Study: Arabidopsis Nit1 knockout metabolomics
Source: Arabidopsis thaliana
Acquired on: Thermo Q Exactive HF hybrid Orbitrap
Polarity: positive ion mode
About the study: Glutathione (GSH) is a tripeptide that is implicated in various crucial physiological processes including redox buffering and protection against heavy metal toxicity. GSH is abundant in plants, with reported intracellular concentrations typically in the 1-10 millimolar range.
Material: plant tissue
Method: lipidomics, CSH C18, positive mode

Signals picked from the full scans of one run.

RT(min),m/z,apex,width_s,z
10.66,392.7785,1.4e6,5,-
10.66,782.7609,8.7e5,3,1
10.66,425.8022,8.4e5,4,2
10.66,463.4302,6.1e5,5,1
10.66,1022.8917,4.3e6,5,1
10.66,847.7317,3.4e6,3,1
10.66,784.5499,1.4e6,6,1
10.66,820.5504,6.5e5,6,1
10.67,132.1385,6.8e5,101,-
10.68,393.2796,6.0e5,4,-
10.69,214.1021,1.5e6,52,-
10.70,173.6595,1.8e6,3,-
10.70,285.2581,1.4e6,3,-
10.70,161.1327,1.4e6,3,-
10.70,547.5160,1.2e6,4,1
10.70,173.6644,1.1e6,4,-
10.70,677.6249,8.9e5,6,1
10.70,135.1170,8.9e5,4,-
10.70,562.5359,8.7e5,8,-
10.70,203.1798,7.5e5,3,-
10.70,716.5843,7.2e5,4,1
10.70,173.9152,6.1e5,4,-
10.70,313.2895,5.3e5,3,-
10.71,1074.0005,2.2e6,3,1
10.71,299.2739,1.4e6,3,1
10.71,243.2112,1.4e6,3,1
10.71,257.2268,1.0e6,3,1
10.71,173.9103,9.8e5,3,-
10.71,189.1640,5.9e5,3,-
10.71,217.1954,5.6e5,3,-
10.71,721.6627,5.4e5,5,-
10.71,149.1328,5.4e5,4,-
10.72,129.1025,6.0e5,75,-
10.72,147.1170,1.3e6,3,-
10.72,367.2679,1.2e6,67,-
10.72,715.5804,1.2e6,5,-
10.72,175.1488,1.1e6,4,-
10.72,702.6169,9.2e5,4,-
10.72,327.3050,8.5e5,7,-
10.73,868.7916,5.3e5,3,1
10.74,778.7448,8.9e5,3,1
10.74,795.7000,5.6e5,5,1
10.75,404.7783,6.1e5,4,2
10.76,997.8000,2.2e6,8,1
10.76,747.6094,1.8e6,4,1
10.76,808.5504,7.9e5,5,1
10.76,824.7716,7.7e5,2,1
10.76,885.7471,7.4e5,4,1
10.76,708.6665,6.9e5,7,-
10.76,613.5718,5.3e5,4,1
10.77,395.3679,1.3e6,11,1
10.77,738.7140,7.3e5,4,1
10.77,850.7875,6.7e5,3,1
10.78,411.3995,1.1e6,7,-
10.78,876.8030,7.0e5,6,-
10.80,749.6968,1.2e6,4,1
10.80,713.6223,9.6e5,4,1
10.80,902.8188,9.6e5,6,1
10.80,907.7744,5.2e5,4,1
10.81,409.3835,2.7e6,6,1
10.83,928.8346,6.8e5,9,1
10.83,830.7761,5.1e5,4,1
10.86,848.5817,1.7e6,4,1
10.86,414.2703,7.5e5,10,1
10.87,424.7943,3.5e6,5,2
10.87,822.5659,6.2e5,7,1
10.87,477.4465,5.5e5,3,1
10.90,411.7864,1.8e6,6,2
10.90,131.1626,2.6e6,11,-
10.90,163.1331,1.8e6,58,-
10.92,701.6224,1.3e6,4,1
10.93,978.8655,4.2e6,3,1
10.93,696.6672,1.4e6,3,1
10.93,983.8209,1.0e6,3,1
10.94,409.3835,1.1e6,5,-
10.94,868.8285,8.0e5,4,-
10.94,939.9129,6.1e5,5,1
10.96,141.0006,4.8e6,15,-
10.98,423.3992,3.2e6,3,1
10.98,806.5349,2.3e6,4,1
10.98,913.7790,2.3e6,3,1
10.98,830.7768,1.4e6,3,1
10.98,876.7973,1.2e6,5,-
10.98,613.5719,1.2e6,3,1
10.98,383.3679,9.6e5,3,1
10.98,403.7709,1.7e6,4,2
11.00,324.2174,1.1e6,20,-
11.00,130.1615,6.4e5,7,-
11.00,392.7786,6.0e5,4,2
11.00,323.1971,5.1e5,12,-
11.01,784.5501,1.1e6,5,1
11.01,156.1134,1.1e6,63,-
11.01,144.1750,7.4e5,103,-
11.03,844.7921,9.0e5,4,1
11.03,325.2896,6.1e5,3,1
11.03,839.7055,5.6e5,5,1
11.04,562.5356,1.2e6,4,1
11.04,395.3679,9.0e5,4,1
11.04,327.3052,8.5e5,4,1
11.04,463.4305,8.1e5,4,1
11.05,726.7138,8.8e5,4,1
11.06,214.0743,6.4e5,5,-
11.10,141.0006,4.1e6,10,-
11.10,425.8020,5.2e6,5,2
11.10,850.5973,2.1e6,5,1
11.10,913.7786,2.0e6,3,1
11.10,410.7785,7.9e5,4,2
11.11,216.9231,8.5e5,52,-
11.11,613.5718,6.8e5,3,1
11.13,209.0812,1.7e6,3,-
11.13,191.0706,1.2e6,3,-
11.13,226.9517,1.0e6,53,-
11.13,409.3836,7.7e5,4,1
11.13,167.0341,6.1e5,5,-
11.13,1025.8314,2.5e6,8,1
11.13,747.6091,1.8e6,7,1
11.13,562.5357,9.8e5,4,1
11.13,696.6667,7.5e5,4,1
11.13,990.9386,5.9e5,5,1
11.15,327.3051,6.1e5,5,-
11.16,953.8110,9.3e5,5,1
11.18,1000.8497,1.2e6,3,1
11.18,956.8659,9.4e5,3,1
11.18,930.8502,7.9e5,4,1
11.18,1027.8385,6.3e5,9,-
11.19,404.7786,3.2e6,5,2
11.19,279.1455,5.8e5,25,-
11.20,808.5504,4.3e6,5,1
11.20,323.1971,6.7e5,11,-
11.23,858.8080,1.3e6,4,1
11.24,150.0269,3.9e6,5,-
11.27,214.1057,5.7e5,24,-
11.28,722.6826,3.5e6,3,1
11.28,915.7946,2.0e6,4,1
11.28,848.5819,7.0e5,4,1
11.28,409.3836,6.1e5,3,1
11.28,492.4053,5.7e5,22,-
11.28,727.6379,2.3e6,3,1
11.28,424.7942,1.7e6,5,2
11.28,1006.8968,1.2e6,4,1
11.28,613.5719,1.1e6,3,1
11.30,130.1615,5.2e5,8,-
11.31,846.8078,2.0e6,4,1
11.31,131.1626,2.8e6,32,-
11.31,214.0804,1.9e6,31,-
11.32,413.8020,2.5e6,4,2
11.32,826.5973,8.7e5,6,-
11.33,411.7864,8.5e5,6,-
11.33,141.0006,4.3e6,19,-
11.33,160.0230,6.9e5,25,-
11.35,317.1153,6.1e5,19,-
11.35,369.3525,5.1e5,3,1
11.36,858.8079,2.6e6,4,1
11.37,863.7633,7.6e5,3,1
11.38,413.2668,2.7e6,19,-
11.38,898.8389,2.3e6,4,1
11.38,214.1090,5.5e5,4,-
11.40,130.1615,5.7e5,21,-
11.41,806.5343,1.1e6,6,1
11.42,392.7785,5.2e6,4,2
11.42,910.8390,4.8e6,3,1
11.42,915.7943,1.3e6,4,1
11.42,403.7707,8.9e5,5,2
11.42,613.5720,6.5e5,5,1
11.43,545.5091,3.2e6,4,1
11.43,846.8078,3.1e6,4,1
11.43,851.7630,1.2e6,3,1
11.49,681.6347,3.9e6,3,1
11.49,698.6614,1.3e6,4,1
11.49,997.8159,1.1e6,4,1
11.49,244.2169,5.2e5,4,2
11.50,425.8020,1.9e6,5,2
11.50,850.5973,8.2e5,4,1
11.50,1004.9088,6.7e5,5,1
11.50,150.0269,3.8e6,2,-
11.60,808.5501,2.3e6,4,1
11.60,404.7785,1.9e6,3,2
11.60,397.3835,1.5e6,4,1
11.60,1059.0007,1.5e6,4,1
11.61,891.7939,1.3e6,2,1
11.61,613.5719,1.1e6,4,1
11.61,912.8549,1.0e6,4,1
11.61,338.3422,5.9e5,7,-
11.61,279.1415,5.7e5,77,-
11.61,323.1971,5.2e5,8,-
11.61,352.2489,5.0e5,58,-
11.61,214.1022,1.3e6,18,-
11.62,141.0006,4.4e6,12,-
11.63,848.8230,2.4e6,4,1
11.65,1016.9174,1.3e6,4,1
11.65,751.7083,7.1e5,5,-
11.66,145.1015,6.2e5,3,-
11.66,176.1517,6.1e5,4,-
11.67,259.2424,2.1e6,4,1
11.67,367.4038,1.5e6,2,-
11.67,273.2579,1.3e6,5,-
11.67,133.1013,1.3e6,3,-
11.67,205.1955,1.2e6,4,1
11.67,378.1749,1.2e6,4,-
11.67,360.8343,9.9e5,5,-
11.67,304.2146,8.6e5,3,-
11.67,245.2269,6.9e5,4,-
11.67,163.1483,6.5e5,4,-
11.67,261.2581,6.3e5,3,-
11.67,241.1954,5.7e5,2,-
11.67,159.1171,5.6e5,4,-
11.67,131.0857,5.4e5,3,-
11.67,752.7264,5.2e5,6,-
11.67,165.1641,5.0e5,3,-
11.68,147.1170,4.2e6,4,1
11.68,175.1484,4.1e6,4,-
11.68,135.1170,3.4e6,4,-
11.68,257.2267,3.2e6,4,1
11.68,181.1710,3.1e6,4,2
11.68,203.1797,2.9e6,4,1
11.68,219.2111,2.6e6,3,1
11.68,707.6720,2.6e6,3,1
11.68,149.1327,2.5e6,4,-
11.68,189.1640,2.4e6,4,-
11.68,386.3783,2.3e6,2,1
11.68,287.2737,2.1e6,4,1
11.68,229.1955,2.0e6,4,-
11.68,181.1762,2.0e6,4,-
11.68,233.2267,1.9e6,3,-
11.68,181.4218,1.7e6,4,-
11.68,215.1798,1.6e6,4,-
11.68,217.1953,1.6e6,3,-
11.68,247.2424,1.5e6,4,-
11.68,313.2893,1.4e6,4,1
11.68,301.2892,1.4e6,2,-
11.68,745.6274,1.2e6,4,-
11.68,725.6256,1.2e6,4,-
11.68,181.4270,1.2e6,4,-
11.68,285.2579,1.1e6,3,-
11.68,201.1641,1.0e6,4,-
11.68,271.2425,1.0e6,2,-
11.68,193.1955,9.1e5,4,-
11.68,190.1673,6.6e5,3,-
11.68,299.2737,6.5e5,2,-
11.68,938.8704,5.8e5,6,-
11.70,826.5966,7.8e5,4,-
11.70,812.5808,1.9e6,4,1
11.72,163.1331,1.8e6,23,-
11.72,413.8017,1.1e6,4,2
11.72,406.7940,1.0e6,3,2
11.73,912.8550,7.7e5,3,1
11.73,613.5720,6.2e5,3,1
11.75,952.8865,1.4e6,4,1
11.75,931.8263,7.3e5,3,1
11.75,891.7936,6.6e5,3,1
11.75,425.8023,5.4e5,4,-
11.75,681.6347,4.5e6,4,1
11.75,699.6644,8.4e5,4,1
11.75,1006.9208,7.0e5,3,1
11.75,999.8302,6.6e5,3,-
11.76,214.1057,6.0e5,33,-
11.77,214.1017,1.1e6,6,-
11.77,226.9516,6.0e5,14,-
11.78,698.6612,1.6e6,4,-
11.78,1005.9152,6.5e5,4,-
11.78,784.5501,4.1e6,4,1
11.78,392.7785,2.8e6,4,2
11.79,545.5091,1.5e6,3,1
11.80,874.8392,1.3e6,4,1
11.80,919.8255,1.2e6,3,1
11.80,619.6186,1.2e6,3,1
11.83,214.0804,1.6e6,14,-
11.83,908.8660,8.2e5,3,1
11.84,966.9024,9.9e5,3,1
11.84,216.9231,6.0e5,13,-
11.84,213.1907,5.4e5,3,-
11.85,150.0269,4.7e6,9,-
11.85,413.2668,2.5e6,10,1
11.85,279.1777,5.3e5,29,-
11.87,940.8857,7.6e5,3,1
11.88,191.0706,1.8e6,6,-
11.88,874.8388,8.7e5,2,1
11.89,1049.9043,4.1e6,3,1
11.89,749.6971,2.4e6,3,1
11.89,824.8232,1.2e6,3,1
11.89,840.6129,1.0e6,3,1
11.89,766.7239,9.1e5,3,1
11.89,1071.9597,5.4e5,2,1
11.90,420.8100,7.4e5,3,2
11.90,980.7806,9.8e5,2,2
11.93,214.1020,1.3e6,13,-
11.93,323.1971,5.7e5,6,-
11.94,1127.0632,1.7e6,3,1
11.94,406.7940,9.9e5,2,2
11.94,950.7973,5.5e5,2,2
11.95,784.5501,1.8e6,3,1
11.95,812.5812,1.5e6,3,1
11.95,392.7784,1.2e6,4,2
11.95,952.9071,6.8e5,2,1
11.96,864.8545,1.1e6,3,1
11.96,369.3521,8.8e5,4,1
11.96,613.5716,7.6e5,3,1
11.96,985.8726,6.5e5,3,1
11.96,919.8246,5.5e5,3,-
11.97,959.8570,5.0e6,3,1
11.97,698.6610,2.5e6,3,1
11.97,619.6185,1.9e6,3,1
11.97,1017.2892,1.1e6,2,2
11.97,921.8398,9.6e5,3,1
11.97,238.7209,5.9e5,3,-
11.97,920.8282,5.3e5,3,-
11.98,1006.8922,1.1e6,3,1
12.00,545.5092,1.3e6,3,1
12.00,902.8708,1.1e6,2,1
12.00,987.8060,1.1e6,2,2
12.00,894.6591,5.6e5,2,1
12.00,447.8337,5.6e5,2,2
12.01,868.6444,1.6e6,2,1
12.01,434.8255,1.4e6,3,2
12.01,279.1527,1.3e6,5,-
12.01,1054.7991,5.2e6,2,2
12.01,994.9331,3.1e6,3,1
12.01,1054.2991,2.3e6,2,-
12.01,1020.9495,8.6e5,3,1
12.02,1051.9201,2.7e6,2,1
12.02,749.6970,2.3e6,3,1
12.02,766.7240,1.0e6,3,1
12.03,429.3733,1.0e6,2,-
12.03,214.1012,1.2e6,4,-
12.03,1024.3149,7.6e5,2,2
12.03,840.6131,7.0e5,3,1
12.03,968.9181,5.9e5,3,-
12.03,420.8102,5.1e5,3,2
12.04,687.6818,6.4e5,2,1
12.06,1091.3083,4.0e6,2,2
12.06,214.0740,7.1e5,29,-
12.06,1061.8247,1.5e6,2,2
12.06,1061.3254,7.1e5,2,-
12.07,1113.0123,1.8e6,2,1
12.07,980.9391,1.3e6,2,1
12.07,451.3580,6.6e5,2,-
12.07,339.3053,6.0e5,2,-
12.08,896.6757,2.6e6,3,1
12.08,1008.9491,1.6e6,3,1
12.08,429.3734,1.1e6,2,1
12.08,448.8413,2.4e6,3,2
12.08,613.5718,1.5e6,3,1
12.08,681.6347,1.2e6,3,1
12.08,918.9017,1.2e6,2,1
12.08,1098.3340,9.4e5,2,2
12.08,947.8576,9.1e5,3,1
12.08,125.5327,7.0e5,2,-
12.08,125.4771,6.6e5,2,-
12.08,125.5881,6.3e5,2,-
12.09,619.6187,1.8e6,2,1
12.09,987.8890,6.2e5,2,1
12.09,636.6450,5.5e5,2,-
12.09,630.5985,5.2e5,2,-
12.10,868.6447,1.0e6,3,1
12.10,434.8255,5.1e5,3,2
12.11,141.0007,4.8e6,16,-
12.11,214.1019,1.5e6,10,-
12.11,1135.3448,8.2e5,2,2
12.11,129.6448,7.7e5,2,-
12.11,129.7003,7.6e5,2,-
12.11,129.5893,7.0e5,1,-
12.11,129.7558,6.5e5,1,-
12.12,1048.9806,3.0e6,2,1
12.12,749.6973,2.3e6,2,1
12.12,1027.9199,1.2e6,2,1
12.12,545.5095,9.0e5,3,1
12.12,766.7243,8.9e5,2,1
12.13,445.3684,3.5e6,4,1
12.13,1172.3537,1.4e6,2,2
12.13,543.4935,1.1e6,4,1
12.13,687.6821,9.9e5,2,1
12.13,932.9160,7.7e5,2,1
12.13,930.9016,7.6e5,4,1
12.13,535.4310,1.2e6,3,1
12.14,130.1615,7.0e5,13,-
12.15,1115.0268,1.3e6,2,1
12.15,924.7069,8.6e5,3,1
12.15,429.3737,7.4e5,4,-
12.15,462.8572,6.4e5,3,2
12.16,996.9493,2.1e6,2,1
12.16,896.6759,1.8e6,2,1
12.16,448.8414,1.3e6,2,2
12.16,1008.9705,1.2e6,2,1
12.16,339.3054,7.7e5,2,-
12.17,613.5719,1.3e6,3,1
12.18,1010.9652,5.0e6,2,1
12.18,920.9173,1.9e6,2,1
12.19,397.3839,6.0e5,3,1
12.19,1050.9962,3.5e6,2,1
12.19,214.0804,1.9e6,14,-
12.19,986.9624,6.8e5,2,1
12.19,924.7063,5.9e5,2,1
12.20,960.9490,3.6e6,3,1
12.20,687.6821,6.0e5,2,1
12.21,1091.0277,1.2e6,2,1
12.21,1054.0114,6.2e5,3,-
12.21,339.3055,5.8e5,2,-
12.22,1037.0019,9.1e5,2,1
12.22,1024.9815,5.1e5,2,1
12.23,1065.0121,5.8e5,2,1
